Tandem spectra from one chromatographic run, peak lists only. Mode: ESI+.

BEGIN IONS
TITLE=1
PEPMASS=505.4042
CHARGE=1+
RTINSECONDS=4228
378.958 43
265.160 41
193.127 42
111.118 44
109.102 100
96.884 43
95.086 62
END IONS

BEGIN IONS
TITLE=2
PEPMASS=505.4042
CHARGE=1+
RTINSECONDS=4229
497.242 8
490.272 6
489.327 10
488.448 85
487.587 100
469.493 9
463.374 15
461.663 4
445.395 7
442.497 5
435.486 5
433.486 10
431.522 5
421.425 4
411.387 4
399.347 4
375.429 5
350.354 3
323.267 4
311.250 8
304.987 5
291.323 6
283.058 10
269.233 6
253.283 6
235.148 8
227.235 11
137.048 6
END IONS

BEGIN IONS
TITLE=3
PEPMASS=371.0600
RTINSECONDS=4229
371.057 7
353.046 5
329.010 13
310.999 11
268.952 8
195.038 100
116.969 14
END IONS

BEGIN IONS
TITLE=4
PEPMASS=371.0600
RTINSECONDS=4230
355.095 6
353.007 17
329.006 100
311.099 8
294.975 14
259.149 8
195.020 23
END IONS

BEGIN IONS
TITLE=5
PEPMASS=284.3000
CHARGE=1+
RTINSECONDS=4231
267.238 100
266.181 31
256.315 14
249.193 43
248.302 10
247.258 3
242.275 4
171.160 6
165.174 4
164.184 5
158.120 16
102.107 3
END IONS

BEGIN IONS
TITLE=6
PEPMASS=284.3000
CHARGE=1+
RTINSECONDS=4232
267.197 100
266.229 30
249.281 47
248.308 12
247.299 8
228.194 6
214.210 5
185.146 4
172.205 3
158.068 17
152.181 4
111.131 4
END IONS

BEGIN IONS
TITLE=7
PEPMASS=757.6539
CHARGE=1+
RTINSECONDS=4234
740.767 20
739.824 59
739.083 23
722.766 6
721.751 13
713.778 6
711.779 5
701.599 4
699.739 100
698.698 10
697.646 3
685.706 3
679.196 5
645.250 6
631.927 4
627.792 6
563.658 5
505.275 15
503.242 7
429.060 5
405.472 4
391.191 5
375.428 5
321.021 7
281.117 7
251.214 3
195.077 8
179.179 4
END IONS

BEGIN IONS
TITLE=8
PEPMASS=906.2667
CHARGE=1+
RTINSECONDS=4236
861.961 4
850.287 4
822.558 3
544.080 3
510.442 3
475.010 7
429.091 23
419.000 12
415.041 17
400.989 9
399.821 4
359.031 100
355.073 99
344.978 10
341.021 33
337.761 3
299.064 59
295.104 5
285.012 32
281.053 29
239.097 41
234.752 3
227.025 3
225.045 43
221.086 58
167.056 19
149.046 61
END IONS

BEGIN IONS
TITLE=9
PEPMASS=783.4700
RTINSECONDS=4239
766.164 100
764.894 9
741.159 3
727.661 8
724.526 11
723.519 5
707.755 3
565.327 5
538.439 6
537.709 3
524.554 5
523.165 6
510.511 5
509.570 3
409.494 68
408.504 50
407.406 84
406.747 7
391.443 32
390.446 16
389.429 33
341.982 17
341.044 7
340.037 9
334.391 4
333.330 3
195.003 3
184.091 7
END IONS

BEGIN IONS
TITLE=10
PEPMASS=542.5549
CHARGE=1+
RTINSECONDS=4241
526.323 12
525.508 100
524.489 49
514.587 4
507.540 31
497.654 4
491.531 5
485.805 5
482.448 7
479.338 9
468.673 4
465.689 8
453.541 4
441.353 5
336.301 4
284.349 3
258.149 4
244.188 5
END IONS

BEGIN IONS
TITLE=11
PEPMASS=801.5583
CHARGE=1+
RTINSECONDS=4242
784.650 20
783.971 28
782.833 7
728.338 10
219.113 100
203.098 5
184.003 8
END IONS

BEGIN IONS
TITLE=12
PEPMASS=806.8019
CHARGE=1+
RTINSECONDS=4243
789.738 100
788.667 25
771.508 41
765.167 8
750.565 11
734.733 14
677.523 8
589.572 15
588.449 33
563.525 8
553.994 8
549.583 15
547.430 7
536.498 7
535.496 55
534.584 7
521.580 9
507.574 24
480.485 9
452.530 11
437.441 10
423.408 8
382.437 7
372.114 8
371.180 14
370.199 21
282.187 10
184.027 13
END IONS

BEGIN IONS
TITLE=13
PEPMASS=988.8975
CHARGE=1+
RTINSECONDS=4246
972.010 100
970.885 72
954.829 7
953.656 30
952.862 9
932.652 17
921.754 14
889.937 9
873.698 9
839.506 9
752.539 9
736.639 9
732.682 10
724.848 7
707.689 7
675.621 7
658.687 7
640.622 12
636.519 12
610.665 7
608.943 20
550.591 7
535.619 7
517.723 7
513.294 8
469.324 13
449.552 7
360.179 7
END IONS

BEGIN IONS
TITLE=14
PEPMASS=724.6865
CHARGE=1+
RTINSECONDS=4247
711.875 6
707.677 100
706.741 50
689.007 5
549.705 22
535.657 12
521.599 36
507.606 16
493.510 32
479.511 10
472.173 6
465.570 23
451.544 26
440.512 10
437.527 29
423.437 16
409.428 13
399.425 10
395.439 5
381.402 7
364.348 19
361.332 6
353.386 14
339.409 20
325.340 20
311.348 26
283.318 7
269.306 9
END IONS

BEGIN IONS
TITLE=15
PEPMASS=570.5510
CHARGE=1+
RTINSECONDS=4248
564.651 72
555.990 80
552.559 100
507.679 61
353.750 66
308.329 65
305.156 57
221.037 64
212.777 61
160.798 60
133.087 77
110.080 51
101.064 52
101.061 54
END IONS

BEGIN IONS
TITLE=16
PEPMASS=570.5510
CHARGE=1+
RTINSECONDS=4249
553.611 46
552.625 23
534.639 7
514.271 10
493.592 26
465.514 24
451.499 100
437.499 11
430.186 4
423.472 13
311.341 3
171.191 5
157.126 18
END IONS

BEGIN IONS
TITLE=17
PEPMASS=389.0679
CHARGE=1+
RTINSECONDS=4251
337.742 46
312.088 85
298.140 43
156.871 48
109.102 100
95.086 61
END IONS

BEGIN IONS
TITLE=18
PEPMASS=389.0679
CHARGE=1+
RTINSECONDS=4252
372.283 25
371.115 100
347.267 8
344.149 3
333.370 5
329.179 4
277.191 5
259.269 3
242.127 3
225.087 4
205.072 4
202.069 3
194.946 6
193.101 3
183.177 5
173.165 3
END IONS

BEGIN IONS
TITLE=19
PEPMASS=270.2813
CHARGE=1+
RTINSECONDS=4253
253.212 11
252.244 24
238.245 6
234.271 14
213.135 4
212.252 6
210.105 13
199.176 4
197.084 3
196.145 4
159.184 6
158.073 100
END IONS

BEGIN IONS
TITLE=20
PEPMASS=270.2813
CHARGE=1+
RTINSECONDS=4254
253.119 19
252.121 23
216.168 4
209.072 3
199.240 3
195.139 4
158.098 100
END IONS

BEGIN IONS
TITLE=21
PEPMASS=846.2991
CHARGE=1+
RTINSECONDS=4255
727.773 5
643.323 4
640.660 5
611.277 19
580.663 4
541.561 6
402.046 4
399.902 4
369.126 12
358.998 8
355.073 16
335.276 5
313.119 6
299.064 54
295.105 29
281.053 26
268.174 4
239.097 89
228.970 4
225.044 95
221.086 100
185.079 6
184.075 49
167.057 32
149.046 77
109.102 5
95.951 4
94.894 5
END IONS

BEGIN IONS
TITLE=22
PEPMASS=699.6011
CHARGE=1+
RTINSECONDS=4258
681.553 50
429.307 100
385.358 4
375.295 19
357.243 44
269.296 6
END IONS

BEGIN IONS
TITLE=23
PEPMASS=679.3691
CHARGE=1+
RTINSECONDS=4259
662.482 49
661.384 100
645.409 4
643.533 8
629.868 3
623.344 9
621.573 10
606.573 4
605.448 7
550.132 4
544.701 6
494.399 4
493.717 4
489.399 6
451.224 7
422.499 4
421.352 6
403.430 5
397.444 6
395.437 7
373.263 4
367.274 6
337.233 5
331.103 4
327.099 6
277.193 3
251.303 3
250.117 4
END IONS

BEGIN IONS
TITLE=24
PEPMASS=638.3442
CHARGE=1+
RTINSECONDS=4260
582.250 100
581.246 12
526.188 32
525.184 10
394.093 8
393.089 11
337.025 5
311.298 3
END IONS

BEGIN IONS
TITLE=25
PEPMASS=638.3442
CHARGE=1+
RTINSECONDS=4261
621.408 17
620.660 5
619.643 3
583.350 3
582.323 100
581.365 19
526.253 5
END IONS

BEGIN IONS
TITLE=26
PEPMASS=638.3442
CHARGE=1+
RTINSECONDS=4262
621.253 33
583.297 5
582.291 100
581.276 14
END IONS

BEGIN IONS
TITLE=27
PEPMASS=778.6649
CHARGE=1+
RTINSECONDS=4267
761.635 18
760.715 14
743.624 100
731.692 4
508.543 11
507.614 7
END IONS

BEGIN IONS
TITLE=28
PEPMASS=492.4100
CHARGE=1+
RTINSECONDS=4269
425.238 100
278.827 10
228.234 25
209.223 10
195.037 26
150.865 9
146.036 9
95.086 15
END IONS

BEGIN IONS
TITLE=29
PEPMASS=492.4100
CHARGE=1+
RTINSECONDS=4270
474.555 6
447.327 100
END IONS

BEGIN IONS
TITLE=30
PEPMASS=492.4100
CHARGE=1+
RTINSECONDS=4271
474.366 9
447.361 100
446.444 4
END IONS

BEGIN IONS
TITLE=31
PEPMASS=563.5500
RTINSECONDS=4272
546.835 10
545.610 100
531.646 7
527.687 12
517.558 8
513.611 22
509.557 84
507.367 28
505.173 6
496.377 10
495.289 18
491.557 48
445.538 6
395.334 10
313.370 8
309.322 7
308.350 6
307.344 32
299.257 13
293.136 41
283.233 8
282.265 95
255.310 6
241.272 6
237.227 21
227.282 6
209.229 10
195.205 9
END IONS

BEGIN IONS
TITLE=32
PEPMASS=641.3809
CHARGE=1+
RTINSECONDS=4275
591.013 37
521.526 43
475.533 40
308.750 37
283.265 87
273.044 40
241.016 35
227.243 34
195.038 100
171.015 98
153.005 71
116.968 40
112.934 31
102.876 35
93.934 34
END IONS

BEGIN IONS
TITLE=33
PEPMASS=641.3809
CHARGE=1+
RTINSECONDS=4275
633.094 4
624.573 36
623.797 70
622.814 17
611.945 7
606.556 7
605.660 10
598.434 5
591.562 5
585.307 19
583.641 7
581.394 16
557.792 5
515.534 4
507.735 5
485.420 4
452.761 6
451.474 6
447.365 7
424.405 4
407.420 8
389.332 16
367.272 5
341.664 5
326.260 4
311.195 7
283.254 16
194.975 100
END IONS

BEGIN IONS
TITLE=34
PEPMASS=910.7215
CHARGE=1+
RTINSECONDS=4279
902.423 6
892.990 100
883.074 7
863.816 8
771.378 8
758.718 9
754.888 8
721.128 7
715.458 7
708.610 6
701.494 7
700.020 8
658.451 16
631.506 6
629.787 6
629.069 7
609.683 6
608.710 8
581.641 6
567.597 7
563.636 10
507.535 14
487.436 8
472.437 7
461.280 6
423.130 11
400.433 7
378.116 6
END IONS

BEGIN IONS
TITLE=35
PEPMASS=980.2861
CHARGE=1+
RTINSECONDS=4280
722.262 4
477.262 4
475.006 12
432.193 4
429.091 18
418.997 8
415.040 41
402.439 5
400.985 10
359.031 94
355.073 84
344.978 20
341.020 41
330.748 4
328.982 4
299.064 100
285.012 31
281.053 46
267.002 7
239.097 50
225.045 59
221.086 56
167.057 23
152.966 4
149.046 74
105.901 4
END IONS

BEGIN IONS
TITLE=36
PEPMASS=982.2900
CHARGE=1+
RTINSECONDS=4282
965.150 28
964.071 12
505.079 65
504.070 53
503.071 67
501.354 5
431.149 78
430.114 64
429.072 100
417.070 9
416.094 6
415.089 8
369.139 6
357.111 30
356.080 27
355.032 49
343.036 19
342.028 14
341.005 40
326.960 11
325.037 6
282.984 36
282.072 30
280.983 85
267.003 18
265.066 8
248.998 8
221.149 6
END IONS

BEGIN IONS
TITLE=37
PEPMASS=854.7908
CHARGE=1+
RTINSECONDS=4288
837.872 100
837.165 89
836.240 22
819.954 46
791.942 25
777.736 46
763.871 16
749.951 13
735.792 16
721.784 26
707.791 37
693.742 30
679.595 17
665.833 17
581.620 49
580.590 16
567.648 15
553.421 15
507.610 32
493.688 15
469.410 41
455.407 16
451.554 47
441.391 56
427.406 20
413.312 31
357.316 19
213.226 12
END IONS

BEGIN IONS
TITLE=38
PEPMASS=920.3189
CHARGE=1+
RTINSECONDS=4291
903.435 14
901.842 17
885.774 18
860.855 5
858.825 7
839.577 5
751.853 10
735.776 4
668.739 6
652.791 4
635.143 9
627.386 9
599.535 4
517.351 4
516.500 8
510.370 4
443.140 22
411.390 5
369.192 100
355.256 8
345.073 13
295.147 42
284.270 4
281.071 14
264.962 6
221.111 69
207.001 20
191.038 4
END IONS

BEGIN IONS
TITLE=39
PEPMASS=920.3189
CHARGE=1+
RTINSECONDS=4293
903.388 21
902.472 39
892.524 9
885.429 5
825.880 6
748.598 6
736.647 5
730.856 8
708.964 5
695.585 7
677.665 6
667.318 7
654.540 6
563.133 5
535.369 6
516.989 8
480.706 12
479.447 5
422.308 6
369.676 7
369.062 100
355.141 8
295.935 8
295.087 63
293.888 5
281.033 20
221.020 43
207.140 13
END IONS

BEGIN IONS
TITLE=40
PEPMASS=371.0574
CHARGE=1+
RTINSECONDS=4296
355.186 6
353.046 19
329.020 100
311.011 8
294.996 10
269.002 3
259.272 6
195.019 23
END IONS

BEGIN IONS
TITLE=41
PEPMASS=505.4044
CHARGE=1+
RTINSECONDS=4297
488.469 48
487.536 100
469.574 11
461.332 4
445.431 5
433.478 8
375.243 3
305.322 3
283.171 4
281.281 8
253.174 4
245.283 3
241.231 5
237.298 8
235.279 3
227.243 46
225.139 3
209.188 24
207.162 5
165.138 8
154.972 4
139.180 3
129.124 3
END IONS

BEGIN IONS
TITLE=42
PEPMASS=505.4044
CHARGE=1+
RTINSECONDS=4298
489.130 4
488.413 50
487.512 100
478.549 8
469.567 11
445.493 7
433.439 16
393.441 5
389.876 4
351.421 5
347.423 4
307.215 4
291.363 6
277.240 4
255.180 22
253.282 8
241.140 4
237.269 11
235.220 13
231.281 5
227.212 50
221.200 5
207.187 8
195.239 6
191.175 21
151.195 4
135.085 4
125.151 4
END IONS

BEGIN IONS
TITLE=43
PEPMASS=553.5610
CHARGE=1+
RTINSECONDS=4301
427.375 77
391.362 100
217.067 64
195.074 71
111.118 76
END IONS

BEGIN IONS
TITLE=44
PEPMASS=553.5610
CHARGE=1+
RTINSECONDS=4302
536.526 20
535.614 100
497.300 4
481.554 43
463.504 5
446.088 3
315.385 3
143.109 4
END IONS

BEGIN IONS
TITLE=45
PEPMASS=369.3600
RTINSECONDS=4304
351.237 20
313.317 18
299.341 13
287.222 49
285.335 15
273.238 40
271.212 13
259.182 55
257.209 62
247.251 31
243.213 100
233.208 58
229.176 32
219.160 28
217.176 20
215.168 38
203.123 50
201.111 19
189.130 41
179.164 18
175.088 30
163.136 15
161.120 64
149.132 24
147.067 44
135.138 47
109.109 13
95.071 14
END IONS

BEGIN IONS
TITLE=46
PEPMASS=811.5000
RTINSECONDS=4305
794.656 100
793.742 87
792.711 41
764.719 23
753.762 8
752.651 9
751.521 24
750.672 7
734.577 9
670.803 6
664.679 11
617.911 28
601.389 7
588.819 8
565.485 13
552.618 8
538.519 48
537.557 30
524.623 9
523.465 10
491.528 8
437.527 84
436.484 33
435.524 81
342.005 10
341.130 15
340.028 21
184.020 33
END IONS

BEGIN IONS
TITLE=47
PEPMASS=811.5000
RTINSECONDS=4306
794.552 60
793.824 74
792.944 27
776.412 11
765.779 10
764.574 25
753.747 14
751.535 10
664.642 12
617.987 45
566.535 15
565.684 15
552.595 44
551.557 14
538.551 34
537.617 39
524.498 17
508.542 10
503.430 12
437.474 99
436.485 56
435.391 100
418.425 28
417.469 53
342.097 18
340.211 13
279.287 8
184.043 47
END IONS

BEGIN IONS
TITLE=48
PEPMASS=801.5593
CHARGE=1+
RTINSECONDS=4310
219.176 25
195.038 5
184.075 100
END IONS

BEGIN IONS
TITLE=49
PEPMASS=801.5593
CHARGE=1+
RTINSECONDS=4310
784.697 25
783.922 20
782.896 7
728.483 9
219.116 100
203.094 6
183.968 8
END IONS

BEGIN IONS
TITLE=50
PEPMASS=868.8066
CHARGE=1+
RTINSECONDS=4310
864.363 5
742.589 5
660.860 6
611.000 5
558.246 6
545.005 5
479.483 8
349.031 6
215.215 5
196.019 5
184.075 100
176.067 5
168.943 4
END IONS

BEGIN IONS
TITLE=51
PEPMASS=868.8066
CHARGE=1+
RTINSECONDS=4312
851.930 100
850.880 67
835.624 17
833.817 20
823.969 17
821.637 25
805.838 33
791.823 84
790.825 16
777.960 35
763.750 16
749.719 30
722.478 24
707.786 36
693.535 40
665.799 22
663.841 19
651.637 36
607.392 15
595.754 15
581.630 15
507.560 39
483.421 42
455.443 69
441.427 28
427.418 92
357.361 16
184.079 16
END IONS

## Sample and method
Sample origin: Mus musculus
MS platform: LTQ Orbitrap Velos
Preparation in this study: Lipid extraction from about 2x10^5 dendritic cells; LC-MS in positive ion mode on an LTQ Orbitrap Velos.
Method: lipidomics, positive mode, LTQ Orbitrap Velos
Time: 24 h
Treatment: West Nile virus wild type (WNV-NY)
Material: dendritic cells
Data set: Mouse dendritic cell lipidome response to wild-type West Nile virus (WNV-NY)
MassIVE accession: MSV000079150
